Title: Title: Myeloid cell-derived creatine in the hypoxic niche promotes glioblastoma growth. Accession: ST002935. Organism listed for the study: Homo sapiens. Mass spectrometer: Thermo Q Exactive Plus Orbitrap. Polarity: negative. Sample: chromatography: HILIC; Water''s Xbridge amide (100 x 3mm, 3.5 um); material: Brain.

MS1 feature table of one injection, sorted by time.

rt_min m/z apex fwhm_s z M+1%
7.86 233.1141 3.3e6 10 - -
7.86 200.0564 2.0e6 8 - -
7.86 203.0506 1.4e6 10 - -
7.86 201.0171 1.3e6 19 - -
7.86 181.0367 1.2e6 8 - -
7.86 220.0824 1.2e6 27 - -
7.86 183.0164 1.2e6 14 - -
7.89 180.0414 2.1e6 12 - -
7.89 260.0718 2.1e6 12 - -
7.89 279.1383 1.2e6 6 - -
7.89 212.0329 1.1e6 15 - -
7.89 315.1674 9.9e5 8 - -
7.89 137.0355 7.9e5 17 - -
7.89 303.1563 6.6e5 10 - -
7.89 304.1517 6.4e5 15 - -
7.89 286.0788 5.7e5 17 - -
7.89 102.0195 5.3e5 12 - -
7.89 121.9996 4.6e5 25 - -
7.92 365.1205 3.3e6 8 - -
7.92 369.1339 3.0e6 8 1 22
7.92 188.0564 2.5e6 10 - -
7.92 284.0904 2.3e6 8 - -
7.92 173.0931 2.0e6 8 - -
7.92 227.0776 1.6e6 10 - -
7.92 192.0336 1.2e6 12 - -
7.92 367.1363 1.2e6 10 - -
7.92 142.0508 9.0e5 23 - -
7.92 222.0982 8.0e5 21 - -
7.92 232.0048 6.1e5 17 - -
7.92 267.1461 5.1e5 10 - -
7.92 260.0778 4.6e5 10 - -
7.96 203.1036 3.0e6 8 - -
7.96 226.0832 2.3e6 8 - -
7.96 218.0669 1.9e6 21 - -
7.96 159.0298 1.8e6 19 - -
7.96 224.0231 1.8e6 8 - -
7.96 201.1132 1.5e6 8 - -
7.96 133.0141 1.0e6 19 - -
7.96 270.1205 8.5e5 10 - -
7.96 315.1566 5.2e5 8 - -
7.99 351.1412 2.8e6 8 - -
7.99 324.0937 2.4e6 15 - -
7.99 164.0119 2.3e6 6 - -
7.99 234.0981 2.3e6 15 - -
7.99 187.0723 2.1e6 8 - -
7.99 306.0830 2.0e6 8 - -
7.99 190.0178 1.7e6 10 - -
7.99 352.1250 1.5e6 8 - -
7.99 149.0406 1.4e6 19 - -
7.99 216.0876 1.1e6 12 - -
7.99 305.0992 9.9e5 8 - -
7.99 256.0495 9.4e5 8 - -
7.99 238.0502 9.1e5 8 - -
7.99 148.2344 7.3e5 14 - -
7.99 299.0906 4.9e5 12 - -
8.02 134.8946 1.9e6 8 - -
8.02 206.0128 1.8e6 8 - -
8.02 277.0864 1.7e6 8 - -
8.02 265.0744 1.6e6 21 - -
8.02 148.0919 1.4e6 17 - -
8.02 100.0403 9.5e5 14 - -
8.02 185.0567 7.5e5 8 - -
8.02 127.9954 7.2e5 12 - -
8.02 234.0440 6.6e5 15 - -
8.02 175.0248 4.5e5 15 - -
8.02 164.0280 4.4e5 17 - -
8.05 293.0683 2.3e6 6 - -
8.05 283.0673 1.3e6 10 - -
8.05 186.1134 4.0e5 15 - -
8.05 238.0752 3.8e5 14 - -
8.08 244.0315 3.3e6 19 - -
8.08 286.0861 2.9e6 10 1 20
8.08 230.0467 2.2e6 19 - -
8.08 335.0509 2.0e6 15 - -
8.08 184.0204 1.6e6 19 - -
8.08 147.9945 1.5e6 12 - -
8.08 148.0356 1.5e6 14 - -
8.08 319.0771 1.1e6 14 - -
8.08 231.0275 9.6e5 31 - -
8.08 261.0560 9.6e5 14 - -
8.08 148.0534 9.5e5 12 - -
8.08 221.9763 8.2e5 17 - -
8.08 72.9930 8.1e5 15 - -
8.08 186.0173 7.1e5 15 - -
8.08 105.9603 6.0e5 14 - -
8.08 91.0036 5.6e5 39 - -
8.08 83.0251 5.0e5 31 - -
8.08 147.0299 3.5e5 21 - -
8.12 242.0516 1.5e6 17 - -
8.12 428.1774 1.2e6 15 - -
8.12 215.0413 1.2e6 13 - -
8.12 343.0884 1.1e6 10 - -
8.12 384.1512 7.3e5 10 - -
8.12 253.0565 4.9e5 15 - -
8.12 156.9981 3.3e5 12 - -
8.15 367.1723 1.8e6 12 - -
8.15 368.1565 8.0e5 15 - -
8.15 240.0804 7.1e5 19 - -
8.15 85.0294 6.9e5 35 - -
8.15 156.0012 5.0e5 23 - -
8.15 267.1460 4.8e5 12 - -
8.18 71.0138 2.8e6 21 - -
8.18 225.0615 2.4e6 19 - -
8.18 255.2328 1.9e6 147 1 18
8.18 87.0087 1.9e6 29 - -
8.18 127.0012 1.5e6 52 - -
8.18 157.9941 7.4e5 33 - -
8.18 125.0243 6.0e5 17 - -
8.18 130.1286 4.8e5 21 - -
8.21 181.0604 1.0e6 21 - -
8.21 89.0218 4.7e5 12 - -
8.25 366.1090 1.2e6 8 - -
8.25 283.2641 1.0e6 60 - -
8.28 276.0544 2.7e6 10 - -
8.28 180.0730 2.5e6 10 - -
8.28 216.0430 1.7e6 6 - -
8.28 262.0695 1.3e6 13 - -
8.28 217.0829 1.2e6 8 - -
8.28 245.0432 1.2e6 6 - -
8.28 208.0726 1.1e6 21 - -
8.28 180.1318 6.9e5 15 - -
8.28 107.0349 6.1e5 10 - -
8.28 115.0399 6.1e5 56 - -
8.28 288.1562 5.4e5 10 - -
8.28 218.0398 4.4e5 13 - -
8.31 278.0436 2.9e6 13 - -
8.31 297.1457 1.6e6 10 - -
8.31 163.0401 1.2e6 15 - -
8.31 293.0489 7.6e5 12 - -
8.34 319.1431 2.1e6 12 - -
8.34 310.1507 1.6e6 21 - -
8.34 335.1018 7.9e5 12 - -
8.37 116.0648 2.4e6 15 - -
8.37 294.1194 1.4e6 10 - -
8.37 134.0471 7.9e5 110 - -
8.37 146.0823 4.3e5 13 - -
8.41 271.1064 2.5e6 8 - -
8.41 255.1480 2.2e6 8 - -
8.41 194.1033 2.2e6 8 - -
8.41 268.1400 2.1e6 8 - -
8.41 345.1913 1.8e6 10 - -
8.41 200.0870 1.2e6 8 - -
8.44 236.0959 6.8e5 13 - -
8.44 180.0002 6.1e5 17 - -
8.47 326.1458 2.9e6 12 - -
8.47 233.1504 1.7e6 12 - -
8.47 162.0771 1.3e6 21 - -
8.50 146.0458 3.2e6 13 - -
8.50 362.0764 1.8e6 8 - -
8.50 254.1064 1.7e6 17 - -
8.50 176.0928 1.7e6 31 - -
8.50 187.0975 1.2e6 8 - -
8.50 234.0982 6.1e5 29 - -
8.50 145.0699 5.5e5 23 - -
8.53 116.2039 1.4e6 21 - -
8.53 279.0420 1.3e6 12 - -
8.53 116.0796 1.1e6 17 - -
8.53 248.1137 8.8e5 8 - -
8.53 237.0615 6.3e5 15 - -
8.57 116.0383 2.7e6 8 - -
8.57 116.1064 2.2e6 23 - -
8.57 247.0401 2.1e6 10 - -
8.57 298.1505 1.8e6 17 - -
8.57 124.0008 1.6e6 23 - -
8.57 123.9993 1.3e6 13 - -
8.57 116.0866 1.0e6 17 - -
8.57 184.0730 1.0e6 17 - -
8.57 124.0162 8.6e5 17 - -
8.57 124.0227 7.8e5 21 - -
8.57 309.1020 7.0e5 8 - -
8.57 79.9556 5.2e5 13 - -
8.60 123.9697 2.0e6 23 - -
8.60 258.1346 9.1e5 17 - -
8.60 240.0546 7.8e5 8 - -
8.60 124.0183 7.0e5 13 - -
8.60 123.9965 6.8e5 17 - -
8.63 79.9570 3.3e6 21 - -
8.63 125.0043 2.5e6 25 - -
8.63 249.0086 7.9e5 8 - -
8.63 203.1037 6.9e5 10 - -
8.63 308.0823 6.2e5 19 - -
8.63 123.8605 6.2e5 10 - -
8.63 287.1612 5.4e5 62 - -
8.66 73.0294 1.2e6 10 - -
8.66 208.0727 8.1e5 15 - -
8.66 184.0615 6.9e5 10 - -
8.66 288.9745 6.4e5 19 - -
8.70 624.0682 3.1e6 13 - -
8.70 124.0133 2.1e6 21 - -
8.70 135.0451 1.6e6 62 - -
8.70 749.0854 1.4e6 10 - -
8.70 250.0198 1.0e6 13 - -
8.70 874.1016 7.0e5 17 - -
8.70 521.0333 3.7e5 13 - -
8.70 91.0285 3.3e5 25 - -
8.73 271.0038 2.4e6 23 - -
8.73 374.0370 1.8e6 13 - -
8.73 211.0459 1.4e6 8 - -
8.73 381.0646 1.2e6 19 - -
8.73 537.0069 1.1e6 17 - -
8.73 132.0301 9.6e5 12 - -
8.73 626.0652 8.9e5 12 - -
8.73 283.0670 7.3e5 15 - -
8.73 115.0620 3.7e5 14 - -
8.76 221.9842 3.0e6 25 - -
8.76 206.0103 2.0e6 23 - -
8.76 124.0440 2.0e6 25 - -
8.76 171.0662 1.9e6 14 - -
8.76 411.9933 4.9e5 12 - -
8.76 132.0939 3.4e5 23 - -
8.76 123.9902 3.3e5 17 - -
8.79 227.0772 8.5e5 19 - -
8.79 271.1034 5.2e5 14 - -
8.82 192.0877 1.6e6 10 - -
8.82 132.0665 1.4e6 12 - -
8.82 182.0749 1.4e6 21 - -
8.82 114.0885 1.3e6 15 - -
8.82 114.0226 1.1e6 12 - -
8.82 347.1196 8.6e5 10 - -
8.82 130.0917 8.2e5 23 - -
8.82 277.0264 6.1e5 12 - -
8.82 112.0404 4.7e5 12 - -
8.82 252.1089 4.5e5 14 - -
8.86 241.0928 2.8e6 19 - -
8.86 212.0329 2.5e6 14 - -
8.86 115.0530 1.4e6 17 - -
8.86 345.1040 1.3e6 12 - -
8.86 210.0438 1.0e6 14 - -
8.86 228.0643 9.6e5 12 - -
8.86 174.0771 9.0e5 14 - -
8.86 328.2364 5.7e5 31 - -
8.86 248.1138 5.2e5 12 - -
8.86 230.0613 4.7e5 10 - -
8.86 253.2172 4.0e5 39 - -
8.86 158.0459 3.5e5 17 - -
8.86 155.0463 3.4e5 35 - -
8.89 114.0526 2.1e6 14 - -
8.89 196.0590 1.8e6 14 - -
8.89 173.0931 1.8e6 10 - -
8.89 220.0825 1.2e6 15 - -
8.89 114.0892 1.1e6 14 - -
8.89 189.0880 1.1e6 14 - -
8.89 129.0192 1.0e6 14 - -
8.89 208.0825 9.5e5 17 - -
8.89 114.0503 9.0e5 17 - -
8.89 370.1356 8.6e5 12 - -
8.89 301.1517 7.4e5 25 - -
8.89 135.0244 7.2e5 10 - -
8.89 213.0168 6.5e5 21 - -
8.89 135.0337 6.3e5 10 - -
8.89 72.9930 6.1e5 23 - -
8.89 392.0870 6.0e5 10 - -
8.89 114.1846 5.8e5 17 - -
8.89 113.9271 5.3e5 12 - -
8.89 85.0295 4.9e5 17 - -
8.89 381.1895 4.8e5 12 - -
8.89 261.1091 4.3e5 23 - -
8.89 132.8677 4.2e5 8 - -
8.89 125.9001 4.0e5 10 - -
8.89 223.0822 3.7e5 41 - -
8.89 310.1509 3.6e5 10 - -
8.89 214.0487 3.5e5 14 - -
8.89 94.9904 3.3e5 14 - -
8.89 234.0441 2.7e5 14 - -
8.89 184.0977 2.3e5 12 - -
8.92 175.0248 1.5e6 10 - -
8.92 128.0717 1.3e6 17 - -
8.92 71.0138 1.0e6 17 - -
8.92 182.0571 9.3e5 14 - -
8.92 181.0288 7.9e5 12 - -
8.92 123.9019 7.9e5 19 - -
8.92 114.0237 7.1e5 14 - -
8.92 343.0884 4.1e5 14 - -
8.92 358.1982 3.8e5 12 - -
8.92 158.9117 3.2e5 15 - -
8.92 415.1840 2.5e5 15 - -
8.92 121.0392 2.4e5 41 - -
8.92 122.9757 1.7e5 12 - -
8.95 219.0985 2.1e6 15 - -
8.95 113.0244 1.9e6 17 - -
8.95 215.0672 1.5e6 14 - -
8.95 253.1304 1.5e6 12 - -
8.95 135.0350 7.8e5 12 - -
8.95 403.1098 6.8e5 12 - -
8.95 230.1144 6.3e5 12 - -
8.95 191.0753 5.1e5 12 - -
8.95 337.1258 4.6e5 10 - -
8.95 242.0516 4.0e5 12 - -
8.98 303.0488 2.4e6 14 1 10
8.98 157.0617 2.2e6 23 - -
8.98 151.0148 1.8e6 21 - -
8.98 143.0349 1.7e6 19 - -
8.98 127.0012 1.6e6 21 - -
8.98 225.0614 1.3e6 19 - -
8.98 267.0721 5.3e5 21 - -
8.98 269.0877 5.0e5 15 - -
9.02 187.0975 1.9e6 10 - -
9.02 136.9992 1.8e6 19 - -
9.02 134.8946 5.3e5 6 - -
9.02 193.0352 5.1e5 21 - -
9.02 105.9604 3.7e5 21 - -
9.02 125.0243 2.9e5 14 - -
9.02 424.0788 2.4e5 8 - -
9.05 83.0250 6.0e5 35 - -
9.05 276.0911 5.7e5 8 - -
9.05 61.9882 5.4e5 29 - -
9.05 227.0325 4.9e5 12 - -
9.05 260.0774 4.6e5 29 - -
9.05 91.0036 3.7e5 48 - -
9.05 315.1307 2.7e5 21 - -
9.05 328.1515 2.4e5 15 - -
9.05 145.0617 2.0e5 10 - -
9.05 284.2675 1.6e5 15 - -
9.08 173.0455 1.2e6 12 - -
9.08 292.0356 1.1e6 15 - -
9.08 130.0508 7.8e5 19 - -
9.08 294.0651 6.4e5 8 - -
9.08 166.0132 5.2e5 25 - -
9.08 289.1404 4.6e5 17 - -
9.08 213.0767 4.1e5 17 - -
9.08 165.0053 3.9e5 8 - -
9.08 347.0847 3.8e5 8 - -
9.08 130.1275 2.9e5 43 - -
9.11 182.0320 2.9e6 10 - -
9.11 160.0614 2.8e6 14 - -
9.11 167.0151 1.9e6 19 - -
9.11 202.9977 9.8e5 21 - -
9.11 203.0925 9.4e5 10 - -
9.11 249.0240 8.0e5 23 - -
9.11 166.9642 7.0e5 15 - -
9.11 174.0408 5.0e5 25 - -
9.11 158.9392 3.4e5 17 - -
9.11 98.0247 3.4e5 27 - -
9.11 124.0403 3.1e5 41 - -
9.15 173.0818 2.1e6 16 - -
9.15 228.0811 1.3e6 17 - -
9.15 244.0938 1.1e6 12 - -
9.15 167.0811 7.3e5 25 - -
9.15 167.0327 6.8e5 19 - -
9.15 242.0670 6.2e5 23 - -
9.15 316.1153 5.3e5 15 - -
9.15 211.0013 4.4e5 31 - -
9.15 167.2487 4.0e5 23 - -
9.15 172.9578 3.6e5 43 - -
9.15 226.0832 3.5e5 14 - -
9.15 92.0344 2.9e5 25 - -
9.15 396.1100 2.8e5 8 - -
9.15 169.0871 2.0e5 15 - -
9.15 154.0622 1.6e5 15 - -
9.15 68.0141 1.4e5 14 - -
9.18 303.0583 3.2e6 14 - -
9.18 265.0943 5.4e5 15 - -
9.18 293.1142 3.6e5 10 - -
9.18 265.1479 2.9e5 19 - -
9.18 361.1368 2.8e5 14 - -
9.18 333.0478 2.3e5 14 - -
9.21 125.0178 1.5e6 16 - -
9.21 245.1222 6.9e5 8 - -
9.21 308.1142 6.0e5 14 - -
9.21 375.1147 5.6e5 14 - -
9.21 279.0985 4.1e5 19 - -
9.21 273.0383 3.5e5 21 - -
9.21 200.0564 2.1e5 27 - -
9.24 162.0407 1.1e6 23 - -
9.24 167.0113 8.5e5 23 - -
9.24 330.1670 7.1e5 12 - -
9.24 491.0934 5.8e5 14 - -
9.24 326.1110 4.1e5 27 - -
9.24 202.0834 3.8e5 14 - -
9.24 186.1134 3.7e5 31 - -
9.28 196.0284 1.0e6 19 - -
9.28 264.9980 7.3e5 23 - -
9.28 218.0669 5.9e5 10 - -
9.28 228.0513 5.2e5 21 - -
9.28 309.0220 4.4e5 17 - -
9.28 272.0886 3.6e5 19 - -
9.28 188.9514 3.0e5 21 - -
9.28 61.2621 2.5e5 14 - -
9.28 213.1245 2.2e5 52 - -
9.31 432.0694 3.2e6 10 - -
9.31 192.0513 2.4e6 21 - -
9.31 124.0151 1.4e6 19 - -
9.31 209.0666 1.1e6 33 - -
9.31 218.1033 8.4e5 46 - -
9.31 175.0722 6.6e5 21 - -
9.31 200.0676 5.9e5 17 - -
9.31 270.0287 5.1e5 19 - -
9.31 254.0340 4.4e5 15 - -
9.31 360.0801 4.3e5 12 - -
9.31 236.0599 4.3e5 14 - -
9.31 326.0883 2.8e5 10 - -
9.31 282.0288 2.2e5 14 - -
9.31 263.0965 2.1e5 14 - -
9.31 132.0940 1.6e5 19 - -
9.34 407.1059 2.4e6 10 - -
9.34 373.0056 1.4e6 21 - -
9.34 357.0316 6.9e5 23 - -
9.34 166.7926 5.4e5 17 - -
9.34 167.0345 5.1e5 21 - -
9.34 204.0512 4.7e5 12 - -
